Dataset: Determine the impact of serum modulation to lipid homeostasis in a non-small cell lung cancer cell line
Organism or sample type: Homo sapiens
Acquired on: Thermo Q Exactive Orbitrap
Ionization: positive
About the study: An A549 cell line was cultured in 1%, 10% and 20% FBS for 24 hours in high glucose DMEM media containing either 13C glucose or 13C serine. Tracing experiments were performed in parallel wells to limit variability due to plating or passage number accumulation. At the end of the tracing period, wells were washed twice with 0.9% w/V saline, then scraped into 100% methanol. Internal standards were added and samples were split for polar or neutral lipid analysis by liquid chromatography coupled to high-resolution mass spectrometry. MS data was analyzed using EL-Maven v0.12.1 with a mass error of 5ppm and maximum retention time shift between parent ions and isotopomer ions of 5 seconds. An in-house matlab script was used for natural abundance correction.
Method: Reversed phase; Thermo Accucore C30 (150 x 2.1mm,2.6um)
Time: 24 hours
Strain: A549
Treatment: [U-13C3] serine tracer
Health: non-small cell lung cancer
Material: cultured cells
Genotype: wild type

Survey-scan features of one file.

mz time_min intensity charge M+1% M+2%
377.262 2.61 1.5e5 - - -
476.285 2.62 4.9e5 - - -
513.209 2.62 2.0e5 - - -
388.269 2.62 1.8e5 - - -
518.332 2.62 1.1e5 - - -
313.164 2.64 1.0e5 - - -
402.285 2.67 1.3e5 - - -
444.295 2.67 1.2e5 - - -
346.258 2.67 9.6e4 - - -
339.216 2.68 9.9e4 - - -
488.321 2.70 9.1e4 - - -
458.311 2.70 9.1e4 - - -
286.293 2.72 1.0e5 - - -
327.180 2.75 9.8e4 - - -
285.290 2.77 5.7e5 - - -
240.232 2.77 3.7e5 - - -
230.248 2.82 3.7e5 - - -
301.285 2.82 2.7e5 - - -
295.227 2.84 1.1e5 - - -
343.295 2.90 3.2e5 1 18 -
279.232 2.91 1.1e5 - - -
297.242 3.00 1.1e5 - - -
372.311 3.52 1.3e5 - - -
313.321 3.62 1.3e5 - - -
268.263 3.67 2.1e5 - - -
315.195 3.70 9.5e4 - - -
399.250 3.74 1.6e5 - - -
329.316 3.75 1.0e5 - - -
371.326 3.76 3.5e5 - - -
468.308 3.94 2.4e5 - - -
522.319 4.25 1.2e5 - - -
264.253 4.26 1.5e5 - - -
494.324 4.27 4.0e5 - - -
247.227 4.28 1.9e5 - - -
495.327 4.31 9.9e4 - - -
289.323 4.42 3.1e5 1 20 -
307.333 4.42 2.2e5 - - -
544.340 4.43 2.9e5 - - -
425.214 4.47 9.3e4 - - -
502.293 4.50 4.2e5 1 24 -
282.279 4.50 1.0e5 1 23 -
572.333 4.53 2.4e5 - - -
520.340 4.68 1.3e5 - - -
316.177 4.75 3.3e5 - - -
482.324 4.75 1.6e5 - - -
360.232 4.76 2.7e5 - - -
332.200 4.77 1.7e5 1 26 -
330.336 4.79 9.9e4 - - -
389.268 4.79 9.3e4 1 27 -
353.130 4.80 1.3e5 - - -
570.353 4.87 1.3e5 - - -
530.288 4.89 7.2e5 1 24 8
445.308 4.93 1.5e5 - - -
309.349 5.03 2.2e5 1 18 -
546.355 5.36 1.2e5 - - -
400.342 5.48 2.3e5 - - -
311.294 5.51 9.6e4 1 21 -
402.357 5.54 9.1e4 - - -
426.357 5.95 1.1e5 - - -
498.345 6.03 3.3e5 - - -
518.321 6.04 2.8e5 - - -
524.334 6.05 2.2e5 - - -
512.415 6.11 9.9e4 1 29 -
360.362 6.32 4.3e5 1 25 -
468.389 6.33 1.0e5 - - -
480.308 6.38 9.2e4 - - -
424.363 6.46 1.2e5 1 25 -
524.361 6.46 1.1e5 - - -
363.310 6.46 1.0e5 - - -
380.336 6.47 1.3e5 - - -
544.337 6.57 9.5e4 - - -
336.310 6.60 2.5e5 - - -
319.284 6.61 1.9e5 1 17 -
551.354 6.65 1.1e5 - - -
550.350 6.68 4.2e5 - - -
292.284 6.74 2.4e5 - - -
275.258 6.75 2.4e5 - - -
554.176 6.75 1.2e5 - - -
508.303 6.95 1.4e5 - - -
504.334 6.96 1.2e5 - - -
480.344 7.18 1.5e5 1 28 -
482.360 7.49 2.2e5 - - -
510.355 7.62 4.3e5 - - -
330.246 7.66 2.8e5 1 18 8
511.359 7.68 1.1e5 - - -
358.367 7.79 2.2e5 1 21 -
508.376 7.87 9.4e4 - - -
473.340 7.98 4.2e5 - - -
474.343 8.04 1.0e5 - - -
419.236 8.34 9.6e4 - - -
428.373 8.73 2.0e5 - - -
430.389 8.86 2.2e5 1 25 -
353.341 8.93 1.4e5 - - -
270.315 8.99 6.9e5 - - -
271.318 9.04 1.2e5 - - -
651.442 9.18 1.6e5 - - -
650.438 9.21 4.7e5 - - -
547.356 9.52 1.5e5 1 19 -
676.454 9.53 1.6e5 - - -
546.353 9.64 5.7e5 - - -
550.386 9.86 2.1e5 - - -
482.324 9.96 1.3e5 1 27 -
311.294 10.20 1.1e5 - - -
364.342 10.35 1.0e5 - - -
320.315 10.38 1.2e5 - - -
303.289 10.38 9.7e4 - - -
532.366 10.63 1.0e5 1 31 -
628.194 10.69 2.3e5 1 44 -
508.376 10.99 1.7e5 1 27 -
473.281 11.02 1.1e5 1 37 -
678.469 11.20 9.1e4 - - -
510.392 11.32 1.6e5 - - -
466.329 11.41 1.2e5 - - -
545.424 11.41 9.4e4 - - -
538.387 11.52 2.5e5 1 31 -
358.277 11.62 1.7e5 - - -
501.371 11.76 4.0e5 - - -
298.310 11.76 1.7e5 1 21 -
502.374 11.83 1.1e5 - - -
540.326 11.88 9.5e4 - - -
524.302 11.91 1.2e5 1 23 -
523.299 11.96 2.6e5 - - -
297.278 12.12 1.6e5 - - -
379.281 12.12 1.1e5 - - -
412.414 12.30 1.6e5 1 27 -
395.388 12.31 3.2e5 1 26 -
295.299 12.44 1.7e5 1 21 -
678.470 12.49 1.7e5 - - -
379.318 12.53 9.8e4 - - -
298.310 12.56 1.3e5 - - -
628.194 12.58 7.9e5 1 49 -
393.297 12.58 1.4e5 1 25 -
442.425 12.72 9.4e4 - - -
630.191 12.82 2.6e5 - - -
438.348 12.87 3.1e5 - - -
547.360 12.87 1.6e5 - - -
482.456 12.88 1.6e5 - - -
491.373 12.88 1.0e5 2 45 -
251.127 12.88 1.0e5 - - -
422.325 12.89 1.8e5 1 44 -
449.336 12.89 1.3e5 - - -
454.292 12.90 7.9e5 1 28 4
826.618 12.90 7.8e5 1 56 17
279.158 12.90 6.3e5 1 18 -
492.403 12.90 1.4e5 - - -
333.299 12.90 9.7e4 - - -
1193.818 12.91 3.9e5 1 87 34
465.429 12.91 1.5e5 - - -
408.310 12.92 1.9e5 1 35 -
1188.863 12.92 1.3e5 1 75 40
301.140 12.93 9.5e4 - - -
445.119 12.94 2.5e5 - - -
675.507 12.94 1.2e5 - - -
450.357 12.94 9.5e4 - - -
431.237 12.95 3.0e5 - - -
464.372 12.95 1.5e5 1 37 -
435.321 12.95 1.3e5 - - -
522.204 12.96 1.4e5 - - -
490.388 12.97 1.0e5 - - -
552.402 12.98 4.1e5 1 34 -
298.310 13.02 3.4e5 1 21 -
311.294 13.12 3.1e5 1 22 -
702.213 13.14 4.0e5 - - -
704.211 13.14 1.4e5 1 50 -
416.373 13.15 1.4e5 - - -
393.297 13.16 3.2e5 1 22 -
388.342 13.17 3.1e5 - - -
341.304 13.19 1.2e5 1 26 -
312.326 13.25 3.9e5 1 21 -
369.351 13.27 1.2e5 1 27 -
401.341 13.51 1.3e5 - - -
313.321 13.64 3.3e5 1 17 -
312.326 13.67 2.0e5 1 21 -
538.145 13.70 1.8e5 - - -
704.211 13.76 3.6e5 - - -
540.498 13.79 1.1e5 - - -
705.211 13.80 1.7e5 - - -
703.213 13.86 5.6e5 - - -
549.416 13.86 1.0e5 2 58 -
596.327 13.91 1.9e5 - - -
645.272 13.91 1.7e5 - - -
726.506 13.94 1.6e5 1 41 -
441.333 14.00 2.0e5 - - -
749.543 14.08 2.7e5 1 37 -
538.423 14.08 1.7e5 1 38 -
494.360 14.15 2.1e5 - - -
336.326 14.16 1.4e5 - - -
342.336 14.16 1.3e5 - - -
407.349 14.17 1.1e5 - - -
460.414 14.22 1.7e5 - - -
435.419 14.26 9.8e4 - - -
320.292 14.31 9.8e4 - - -
334.307 14.33 3.9e5 1 19 -
597.222 14.33 1.3e5 - - -
358.386 14.33 1.0e5 - - -
357.383 14.36 4.6e5 - - -
623.644 14.36 2.0e5 1 41 -
749.543 14.39 5.0e5 1 43 12
369.428 14.39 2.4e5 - - -
437.435 14.40 4.4e5 1 29 -
